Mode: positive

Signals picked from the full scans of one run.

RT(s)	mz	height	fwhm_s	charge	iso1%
423	339.214	4.2e1	2	-	-
424	142.988	3.9e1	8	-	-
428	133.974	4.3e1	4	-	-
430	140.993	9.3e1	14	-	-
430	581.215	6.2e1	4	-	-
432	177.054	5.4e1	51	-	-
435	142.987	4.4e1	11	-	-
435	186.974	9.6e1	2	-	-
438	186.977	7.8e1	3	-	-
438	125.965	7.0e1	194	-	-
438	226.181	5.1e1	4	-	-
439	435.118	1.1e2	5	-	-
439	226.175	5.8e1	5	-	-
440	435.113	1.1e2	5	1	24
440	322.990	1.0e2	6	-	-
440	324.986	4.8e1	5	-	-
440	262.967	5.2e1	4	-	-
440	364.016	4.3e1	4	-	-
441	141.960	4.8e1	7	-	-
443	140.995	8.4e1	6	-	-
446	177.053	4.5e1	12	-	-
448	278.240	7.3e1	4	-	-
448	140.991	9.1e1	5	-	-
448	310.236	3.8e1	5	-	-
449	186.980	8.0e1	8	-	-
450	177.056	4.3e1	4	-	-
451	284.962	4.7e1	5	-	-
451	390.979	4.3e1	4	-	-
451	142.991	3.9e1	8	-	-
451	220.082	7.2e1	6	-	-
451	178.990	5.6e1	33	-	-
451	286.961	4.8e1	6	-	-
454	178.988	5.4e1	6	-	-
455	847.341	5.2e1	8	-	-
456	227.123	5.2e1	5	-	-
457	182.962	6.7e1	38	-	-
457	142.988	4.3e1	4	-	-
457	227.126	5.3e1	5	-	-
460	147.934	9.7e1	65	-	-
460	186.975	8.7e1	14	-	-
460	111.518	4.2e1	3	-	-
461	140.992	1.1e2	9	-	-
461	186.980	7.4e1	10	-	-
462	100.959	3.9e1	8	-	-
463	178.991	5.3e1	16	-	-
463	133.974	4.3e1	11	-	-
465	182.964	5.3e1	5	-	-
466	562.141	4.8e1	8	-	-
469	186.975	8.7e1	10	-	-
472	187.926	4.4e1	12	-	-
472	119.959	3.9e1	56	-	-
473	149.024	3.9e1	11	-	-
474	112.016	1.3e2	11	1	13
474	140.995	9.2e1	27	-	-
478	177.053	5.6e1	28	-	-
479	482.222	5.5e1	10	-	-
479	158.963	8.2e1	71	-	-
480	410.987	5.8e1	9	-	-
480	141.982	4.2e1	8	-	-
481	408.989	1.5e2	10	-	-
481	335.060	7.3e1	6	-	-
481	317.049	6.6e1	5	-	-
482	178.991	5.2e1	19	-	-
484	317.047	5.0e1	5	-	-
487	154.969	6.1e1	4	-	-
489	177.056	5.9e1	25	-	-
489	142.992	4.2e1	12	-	-
491	125.964	5.4e1	5	-	-
491	661.251	4.6e1	12	-	-
492	228.192	4.6e1	11	-	-
492	186.977	8.1e1	9	-	-
493	186.981	7.9e1	23	-	-
495	137.965	7.7e1	206	-	-
495	187.925	3.9e1	22	-	-
496	147.935	8.1e1	5	-	-
497	147.933	9.1e1	3	-	-
497	465.684	5.3e1	10	-	-
498	186.981	6.0e1	5	-	-
498	133.975	5.8e1	120	-	-
499	100.962	3.9e1	4	-	-
500	140.995	8.1e1	5	-	-
502	281.171	6.0e1	10	1	22
503	178.992	5.3e1	24	-	-
506	140.953	9.1e1	64	-	-
506	297.083	3.9e1	13	-	-
507	186.979	6.4e1	7	-	-
508	142.988	5.3e1	6	-	-
508	114.958	4.2e1	27	-	-
509	140.995	8.9e1	5	-	-
509	125.965	6.2e1	36	-	-
509	141.958	5.8e1	31	-	-
512	140.993	1.1e2	7	-	-
516	221.175	8.9e1	11	-	-
516	141.985	4.5e1	5	-	-
517	236.163	5.9e1	10	-	-
521	186.976	6.8e1	4	-	-
522	100.957	4.1e1	6	-	-
523	114.958	4.3e1	37	-	-
523	138.979	1.4e2	530	-	-
524	158.965	7.0e1	8	-	-
527	140.995	9.0e1	11	-	-
527	288.287	6.7e1	7	-	-
532	184.985	1.6e2	349	-	-
532	139.988	7.8e1	113	-	-
534	186.980	8.3e1	32	-	-
536	140.991	1.0e2	10	-	-
538	140.996	7.8e1	3	-	-
539	113.965	5.3e1	61	-	-
540	149.024	1.1e2	16	-	-
540	142.991	4.5e1	21	-	-
540	243.885	4.5e1	20	-	-
541	177.054	1.3e2	18	-	-
545	481.660	3.8e1	4	-	-
546	158.962	5.6e1	14	-	-
547	178.991	5.4e1	55	-	-
549	140.994	8.7e1	4	-	-
549	137.966	5.2e1	10	-	-
552	154.967	6.2e1	45	-	-
554	186.978	7.1e1	6	-	-
554	140.996	6.9e1	6	-	-
554	141.958	5.1e1	43	-	-
556	288.289	1.6e2	23	1	21
560	158.963	5.3e1	18	-	-
561	142.992	4.3e1	6	-	-
562	140.996	7.7e1	5	-	-
563	140.992	1.0e2	13	-	-
564	142.988	4.6e1	8	-	-
565	114.959	4.2e1	32	-	-
569	140.951	7.1e1	5	-	-
569	316.283	6.2e1	20	-	-
570	182.963	7.2e1	103	-	-
573	288.288	5.6e1	10	-	-
573	243.883	5.2e1	14	1	24
576	623.285	3.9e1	3	-	-
576	149.933	9.6e1	261	-	-
578	158.960	4.3e1	3	-	-
578	140.953	8.1e1	22	-	-
579	140.991	1.0e2	7	-	-
579	182.961	6.5e1	15	-	-
579	623.275	4.4e1	18	-	-
580	464.674	6.9e1	11	-	-
580	142.989	4.4e1	6	-	-
583	622.278	1.0e2	10	-	-
583	464.671	7.3e1	8	-	-
585	621.272	1.1e2	28	-	-
585	141.983	3.9e1	3	-	-
586	243.884	6.0e1	24	-	-
588	622.273	8.6e1	5	-	-
588	158.964	5.4e1	17	-	-
589	140.992	1.1e2	10	-	-
591	186.982	7.2e1	11	-	-
593	178.991	4.6e1	32	-	-
593	125.966	5.6e1	66	-	-
594	153.127	4.5e1	29	1	18
595	209.189	1.6e2	34	-	-
595	318.299	5.4e1	11	-	-
597	318.304	5.5e1	7	-	-
598	622.279	7.7e1	11	-	-
598	140.995	8.2e1	19	-	-
599	182.963	6.4e1	14	-	-
599	111.118	5.8e1	6	-	-
600	140.952	6.6e1	7	-	-
600	101.070	4.0e1	7	-	-
601	191.179	1.5e2	27	1	18
601	353.209	9.3e1	28	-	-
601	162.991	4.8e1	15	-	-
601	199.171	4.3e1	6	-	-
602	184.984	1.3e2	5	-	-
602	139.990	6.4e1	4	-	-
602	332.278	4.5e1	9	1	30
602	199.170	4.1e1	21	-	-
602	346.293	8.0e1	25	-	-
603	135.117	1.1e2	26	-	-
604	111.519	5.6e1	22	-	-
604	154.967	5.5e1	37	-	-
605	297.241	7.2e1	15	-	-
605	367.143	3.8e1	30	-	-
606	111.119	5.4e1	19	-	-
606	158.963	4.8e1	6	-	-
607	376.305	7.5e1	23	-	-
607	397.228	4.3e1	7	-	-
607	182.960	6.1e1	4	-	-
607	928.365	3.8e1	5	1	63
608	353.212	9.2e1	11	1	27
608	254.221	4.3e1	5	-	-
609	243.884	5.5e1	8	-	-
609	158.960	4.6e1	5	-	-
609	397.234	6.0e1	16	-	-
609	417.180	4.4e1	4	-	-
610	382.262	5.0e1	18	-	-
610	182.963	6.0e1	10	-	-
613	177.054	6.1e1	29	-	-
613	390.320	5.3e1	20	-	-
613	518.326	5.7e1	8	-	-
615	101.009	9.6e1	484	-	-
616	621.271	7.8e1	17	-	-
616	101.072	4.8e1	64	-	-
616	142.989	3.9e1	6	-	-
616	622.278	8.4e1	14	1	40
616	254.216	4.4e1	6	-	-
